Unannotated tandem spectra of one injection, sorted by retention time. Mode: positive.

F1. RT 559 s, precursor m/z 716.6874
strong (>30%): 59.063 339.292 575.507 601.507 601.531 699.537
medium (5-30%): 184.067 184.075 378.275 661.626
weak (<5%): 133.092 698.561

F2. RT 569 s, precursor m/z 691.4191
strong (>30%): 413.265
medium (5-30%): 301.140 691.419
weak (<5%): 301.175 576.501

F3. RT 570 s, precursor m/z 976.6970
strong (>30%): 894.691 976.696
weak (<5%): 184.074 264.271 689.642 711.627 835.617 874.706 875.718 889.732 908.707

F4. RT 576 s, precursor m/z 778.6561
strong (>30%): 743.620 778.656
medium (5-30%): 221.046 461.289 473.327 491.347 605.554 725.612 761.638
weak (<5%): 209.013 237.040 387.291 473.350 479.309 489.325 507.439 605.533 731.581

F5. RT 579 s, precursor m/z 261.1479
strong (>30%): 98.974 99.980 140.001 159.033 160.035 201.037
medium (5-30%): 158.997 173.138 185.107 201.060
weak (<5%): 141.039 159.997

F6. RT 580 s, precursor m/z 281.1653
strong (>30%): 149.023 150.027 151.029
medium (5-30%): 206.088 207.090 281.163
weak (<5%): 93.036 121.030 122.030 123.033 205.082

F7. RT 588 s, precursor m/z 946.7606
strong (>30%): 946.765
medium (5-30%): 888.721
weak (<5%): 184.071 491.369 493.391 601.519 603.518 603.549 761.651 789.658 790.635 801.648 803.699 859.604 859.705 864.646 873.734 887.671

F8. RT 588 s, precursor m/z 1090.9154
strong (>30%): 1072.909 1090.911
medium (5-30%): 628.601 646.613
weak (<5%): 264.269 427.305 616.599 630.617 648.627 664.622 666.637

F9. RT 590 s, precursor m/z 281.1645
strong (>30%): 149.024 150.027 151.028
medium (5-30%): 206.088 207.093 281.164
weak (<5%): 93.035 121.030 122.033 123.032 205.084

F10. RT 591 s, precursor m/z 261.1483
strong (>30%): 98.976 140.002 160.000 172.106 201.097 244.158
medium (5-30%): 79.058 99.978 141.004 141.039

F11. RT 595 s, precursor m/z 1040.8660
strong (>30%): 1040.876
medium (5-30%): 313.273 339.288 577.517 622.611 640.626
weak (<5%): 267.265 341.306 401.294 411.309 427.303 429.320 579.534 595.527 605.554 650.647 668.659 1022.894

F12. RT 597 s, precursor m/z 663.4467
strong (>30%): 495.265 607.392 663.447
medium (5-30%): 439.204 551.327
weak (<5%): 341.294 383.145 439.169 525.880 646.427 661.316

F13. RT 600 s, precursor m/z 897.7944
strong (>30%): 599.503 600.506 880.744
medium (5-30%): 597.488 598.488 601.520 602.520 862.737
weak (<5%): 261.220 263.238 337.273 574.488 576.508 626.523 838.628 894.908

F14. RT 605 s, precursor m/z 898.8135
strong (>30%): 598.491 599.498 600.505 601.510 602.521 603.524 881.750
medium (5-30%): 184.073 597.487 627.523 863.738
weak (<5%): 261.220 263.234 574.488 575.492 626.519 880.747 895.902

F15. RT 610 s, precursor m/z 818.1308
strong (>30%): 184.073
medium (5-30%): 185.077 186.078 633.589 760.594
weak (<5%): 124.998 339.293 352.284 392.287 654.670 760.622 799.708

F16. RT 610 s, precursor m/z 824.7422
strong (>30%): 824.751
medium (5-30%): 524.468 525.468 526.487 549.480 550.487 551.492 552.494 553.498 578.514
weak (<5%): 522.456 523.456 548.479 576.502 577.511 579.510 580.528 807.718

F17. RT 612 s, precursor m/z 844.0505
strong (>30%): 184.073
medium (5-30%): 659.599 689.640
weak (<5%): 124.999 185.071 185.080 547.473 573.470 575.495 576.513 690.656 825.711 841.977

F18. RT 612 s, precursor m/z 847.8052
strong (>30%): 547.471 548.475 549.486 550.489 573.487 574.490 575.501 576.504 602.522 830.729
medium (5-30%): 263.237 552.507 578.521 601.519 604.537 812.721 845.052
weak (<5%): 577.517

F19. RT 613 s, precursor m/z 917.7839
strong (>30%): 88.114
medium (5-30%): 89.117 859.695 900.775
weak (<5%): 59.064 575.504 613.479 816.637 851.701

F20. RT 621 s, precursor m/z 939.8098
strong (>30%): 939.807
medium (5-30%): 854.726
weak (<5%): 59.063 853.717 879.741 881.741 881.775 903.713

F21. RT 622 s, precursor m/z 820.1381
strong (>30%): 184.073 521.456 549.488 634.593 761.572 801.805 802.793 802.817
medium (5-30%): 185.076 523.479 547.448 547.471 547.493 575.503 634.626 761.584 817.074

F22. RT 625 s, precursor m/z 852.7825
strong (>30%): 852.782
medium (5-30%): 552.501 553.502 554.513 576.506 577.509 578.510 579.513 580.529
weak (<5%): 550.489 551.490 555.518 575.513 581.523 606.553 607.547 835.763 850.061

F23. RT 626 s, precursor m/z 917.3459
strong (>30%): 612.883 613.889 917.342
medium (5-30%): 611.878 614.895
weak (<5%): 610.871 610.931 615.895 914.416

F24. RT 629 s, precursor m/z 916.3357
strong (>30%): 611.877 612.884 613.890 916.337
medium (5-30%): 610.873 614.894
weak (<5%): 609.864 609.922 913.406

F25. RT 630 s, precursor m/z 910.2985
strong (>30%): 910.299
medium (5-30%): 605.839 606.848 607.852 608.855 609.864 610.877 611.879
weak (<5%): 604.820 604.841 612.890 613.891 625.491 627.515 627.544 891.782 905.754 907.427

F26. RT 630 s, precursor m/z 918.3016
strong (>30%): 613.890
medium (5-30%): 612.886 614.895
weak (<5%): 611.875 611.935 615.898 915.420

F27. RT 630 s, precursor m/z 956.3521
strong (>30%): 956.359
weak (<5%): 59.063 184.074 603.542 625.518 673.508 898.706

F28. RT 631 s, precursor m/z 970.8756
strong (>30%): 970.873
medium (5-30%): 88.113

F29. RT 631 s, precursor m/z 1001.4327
strong (>30%): 919.292 1001.431
medium (5-30%): 102.125 119.026 357.066 603.541 653.545 655.579 656.544 699.525 700.531 727.618 729.653 900.732 919.750 932.760 983.854
weak (<5%): 576.532

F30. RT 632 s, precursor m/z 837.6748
strong (>30%): 564.506 837.675
medium (5-30%): 537.486 538.491 550.502 551.508 552.509 563.503 578.523 654.612 778.605
weak (<5%): 535.468 565.520 566.532 577.507 577.535 591.523 592.535

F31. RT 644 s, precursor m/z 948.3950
strong (>30%): 948.393
medium (5-30%): 611.873 612.871 643.938 644.937
weak (<5%): 88.113 612.903 613.883 613.915 642.945 644.965 645.954 646.961 763.651 866.654 866.682 912.576 931.704

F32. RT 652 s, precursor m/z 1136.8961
strong (>30%): 502.291 1136.895
medium (5-30%): 750.537
weak (<5%): 339.288 412.258 459.245 500.276 606.617 624.629 634.648 652.658 796.708 1119.003 1119.032 1133.233 1133.287

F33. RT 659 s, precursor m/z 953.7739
strong (>30%): 953.783
medium (5-30%): 871.771 895.693
weak (<5%): 835.659 837.680 846.536 868.787 876.597 936.806

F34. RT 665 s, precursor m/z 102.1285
strong (>30%): 60.047 102.128
medium (5-30%): 58.068 60.083 74.097
weak (<5%): 57.074 59.901 61.066 72.082 84.083

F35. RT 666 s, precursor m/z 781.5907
strong (>30%): 781.594
medium (5-30%): 389.304 390.308 683.576
weak (<5%): 224.048 389.283 392.291 393.297 507.499 508.520 536.543 598.548 606.546 683.598 722.536 746.618 763.743 764.646

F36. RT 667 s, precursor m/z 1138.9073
strong (>30%): 502.288 1138.910
medium (5-30%): 752.559
weak (<5%): 339.292 414.272 459.244 1135.288

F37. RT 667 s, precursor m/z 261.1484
strong (>30%): 95.084 98.975 99.978 107.087 123.077 140.004 159.030 200.060 242.975
medium (5-30%): 109.102 160.035 200.998 217.131 244.093

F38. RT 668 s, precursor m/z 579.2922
strong (>30%): 301.141
medium (5-30%): 579.289

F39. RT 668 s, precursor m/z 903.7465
strong (>30%): 603.533 604.536
medium (5-30%): 602.522 606.550 845.686 886.789
weak (<5%): 184.073 601.516 605.551 630.557 718.668 868.776 886.837 903.738

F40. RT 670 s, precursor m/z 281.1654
strong (>30%): 149.023 150.026 151.029
medium (5-30%): 206.089 207.090 281.165
weak (<5%): 65.040 93.033 121.029 122.032 123.034 205.084

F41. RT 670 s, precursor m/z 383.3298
strong (>30%): 301.141 383.330
weak (<5%): 104.991

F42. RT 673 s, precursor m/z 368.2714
strong (>30%): 88.112 89.116 368.268
medium (5-30%): 90.119
weak (<5%): 88.077 102.091 102.127 166.992 199.964 281.097 302.146 323.315

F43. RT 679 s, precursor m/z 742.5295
strong (>30%): 627.534
medium (5-30%): 287.236 341.307 421.274 725.511
weak (<5%): 203.182 269.223 395.313 469.353 601.515 707.494

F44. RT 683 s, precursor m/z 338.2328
strong (>30%): 59.062 60.084
medium (5-30%): 60.059 60.065 88.113 149.023 205.083 256.262 277.957 279.153 279.171 303.303 321.282 321.309
weak (<5%): 97.100 121.097 321.209 321.220

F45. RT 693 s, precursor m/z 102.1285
strong (>30%): 60.047 102.127
medium (5-30%): 58.067 60.083 74.098
weak (<5%): 53.005 57.072 61.068 72.082 84.083

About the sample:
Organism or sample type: Mus musculus
Treatment: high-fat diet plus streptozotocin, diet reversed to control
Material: sciatic nerve
Time: 24 weeks of age
Strain: C57BL/6
Study: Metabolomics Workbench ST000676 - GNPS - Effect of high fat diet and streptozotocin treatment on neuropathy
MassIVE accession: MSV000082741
